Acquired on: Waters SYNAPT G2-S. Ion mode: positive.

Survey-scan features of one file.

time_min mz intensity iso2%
5.82 140.007 1.2e2 -
5.82 234.884 1.1e2 -
5.83 170.926 1.2e2 -
5.83 276.898 1.2e2 -
5.83 232.953 1.1e2 -
5.85 136.922 1.7e2 -
5.85 208.133 1.3e2 -
5.85 256.905 1.3e2 -
5.85 222.970 1.2e2 -
5.85 258.925 1.0e2 -
5.87 161.011 1.7e2 -
5.87 194.927 1.7e2 -
5.87 214.998 1.6e2 -
5.87 208.912 1.5e2 -
5.87 165.009 1.5e2 -
5.87 191.971 1.4e2 -
5.87 183.137 9.6e1 -
5.88 217.120 1.7e2 -
5.88 258.862 1.7e2 -
5.88 236.834 1.2e2 -
5.88 258.941 1.2e2 -
5.88 355.075 1.1e2 -
5.91 183.028 1.6e2 -
5.91 150.947 1.5e2 -
5.91 229.894 1.4e2 -
5.91 229.103 1.1e2 -
5.93 274.916 1.7e2 -
5.93 168.997 1.6e2 -
5.93 319.087 1.3e2 -
5.93 344.228 1.3e2 -
5.93 197.924 1.2e2 -
5.93 250.896 1.2e2 -
5.93 188.918 1.1e2 -
5.93 212.940 1.1e2 -
5.93 249.186 9.4e1 -
5.95 221.163 1.8e2 -
5.95 199.944 1.4e2 -
5.96 258.891 1.5e2 -
5.96 195.027 1.2e2 -
5.96 371.103 8.8e1 -
5.98 276.908 1.6e2 -
5.98 186.923 1.5e2 -
5.98 341.879 1.4e2 -
6.00 160.037 1.4e2 -
6.00 226.952 1.4e2 -
6.01 174.185 1.8e2 -
6.01 156.079 1.4e2 -
6.01 208.884 1.2e2 -
6.03 186.901 1.6e2 -
6.03 119.088 1.4e2 -
6.03 266.886 1.3e2 -
6.03 155.155 1.3e2 -
6.03 197.152 1.2e2 -
6.03 134.974 1.0e2 -
6.03 238.943 1.0e2 -
6.06 365.178 1.8e2 -
6.06 223.944 1.7e2 -
6.06 133.086 1.6e2 -
6.06 214.999 1.4e2 -
6.06 292.863 1.2e2 -
6.06 241.953 1.2e2 -
6.06 355.069 1.2e2 -
6.06 176.915 9.8e1 -
6.08 184.863 1.5e2 -
6.08 100.932 1.4e2 -
6.08 184.955 1.1e2 -
6.08 199.094 1.1e2 -
6.08 380.798 1.1e2 -
6.09 301.142 1.8e2 -
6.09 244.973 1.5e2 -
6.09 114.958 1.3e2 -
6.09 258.862 1.2e2 -
6.09 170.980 1.1e2 -
6.09 215.053 1.1e2 -
6.09 300.874 1.1e2 -
6.11 164.969 1.4e2 -
6.11 193.002 1.2e2 -
6.13 319.137 1.6e2 -
6.13 266.909 1.4e2 -
6.13 407.190 1.3e2 -
6.13 271.892 1.3e2 -
6.13 234.075 1.1e2 -
6.14 276.898 1.7e2 -
6.14 244.918 1.5e2 -
6.14 261.021 1.5e2 -
6.14 131.085 1.4e2 -
6.14 138.988 1.4e2 -
6.14 200.858 1.3e2 -
6.14 254.860 1.3e2 -
6.14 281.916 1.2e2 -
6.14 273.880 1.2e2 -
6.14 248.918 1.2e2 -
6.16 137.964 1.5e2 -
6.16 198.912 1.5e2 -
6.16 216.099 1.4e2 -
6.16 320.208 1.2e2 -
6.16 142.004 1.1e2 -
6.18 278.837 1.6e2 -
6.18 208.883 1.6e2 -
6.18 239.162 1.5e2 -
6.18 303.082 1.5e2 -
6.18 105.935 1.5e2 -
6.18 274.892 1.4e2 -
6.21 192.978 1.2e2 -
6.21 258.105 1.1e2 -
6.22 286.932 9.6e1 -
6.22 182.904 8.8e1 -
6.24 237.908 1.5e2 -
6.24 156.995 1.4e2 -
6.24 258.865 1.3e2 -
6.24 125.107 1.0e2 -
6.26 249.041 1.7e2 -
6.26 276.914 1.5e2 -
6.26 148.992 1.4e2 -
6.26 222.927 1.4e2 -
6.26 178.985 1.3e2 -
6.26 247.893 1.3e2 -
6.26 188.917 1.2e2 -
6.26 318.864 1.1e2 -
6.27 197.920 1.6e2 -
6.27 363.791 1.6e2 -
6.29 250.962 1.5e2 -
6.29 205.084 1.3e2 -
6.29 134.919 1.2e2 -
6.31 302.819 1.7e2 -
6.31 193.001 1.4e2 -
6.31 277.919 1.4e2 -
6.31 100.932 1.3e2 -
6.32 254.855 1.5e2 -
6.32 217.120 1.4e2 -
6.32 182.962 1.3e2 -
6.32 266.148 9.7e1 -
6.35 114.092 1.6e2 -
6.35 149.960 1.6e2 -
6.35 211.941 1.6e2 -
6.35 223.117 1.4e2 -
6.35 100.957 1.3e2 -
6.35 165.008 1.1e2 -
6.35 221.077 1.1e2 -
6.35 180.909 8.2e1 -
6.37 262.894 1.7e2 -
6.37 181.085 1.6e2 -
6.37 272.266 1.5e2 -
6.37 199.150 1.5e2 -
6.37 271.115 1.1e2 -
6.37 165.090 1.1e2 -
6.39 119.087 1.7e2 -
6.39 319.085 1.6e2 -
6.39 211.937 1.6e2 -
6.39 214.998 1.3e2 -
6.39 150.948 1.1e2 -
6.40 241.886 1.7e2 -
6.40 197.152 1.7e2 -
6.40 276.909 1.6e2 -
6.40 215.090 1.6e2 -
6.40 150.027 1.5e2 -
6.40 349.186 1.2e2 -
6.40 138.987 1.1e2 -
6.40 392.818 9.4e1 -
6.42 297.875 1.8e2 -
6.42 183.941 1.6e2 -
6.42 159.101 1.2e2 -
6.42 143.000 1.2e2 -
6.42 266.925 1.1e2 -
6.44 139.008 1.6e2 -
6.44 194.977 1.5e2 -
6.44 197.079 1.4e2 -
6.44 187.021 1.3e2 -
6.44 281.133 1.2e2 -
6.45 168.994 1.7e2 -
6.45 198.940 1.4e2 -
6.47 291.138 1.3e2 -
6.47 230.869 1.3e2 -
6.47 258.150 1.2e2 -
6.50 258.888 1.7e2 -
6.50 213.024 1.7e2 -
6.50 293.109 1.7e2 -
6.50 171.008 1.7e2 -
6.50 439.911 1.6e2 -
6.50 265.901 1.4e2 -
6.50 175.131 1.4e2 -
6.50 203.143 1.1e2 -
6.52 217.122 1.4e2 -
6.53 198.911 1.6e2 -
6.53 301.140 1.6e2 -
6.53 244.919 1.5e2 -
6.53 154.996 1.4e2 -
6.53 192.145 1.4e2 -
6.53 224.952 1.3e2 -
6.53 351.143 1.0e2 -
6.55 133.086 1.4e2 -
6.57 244.972 1.6e2 -
6.57 172.953 1.4e2 -
6.57 139.964 1.4e2 -
6.58 227.090 1.6e2 -
6.58 152.981 1.5e2 -
6.58 261.019 1.3e2 -
6.60 193.001 1.7e2 -
6.60 363.047 1.6e2 -
6.60 220.906 1.5e2 -
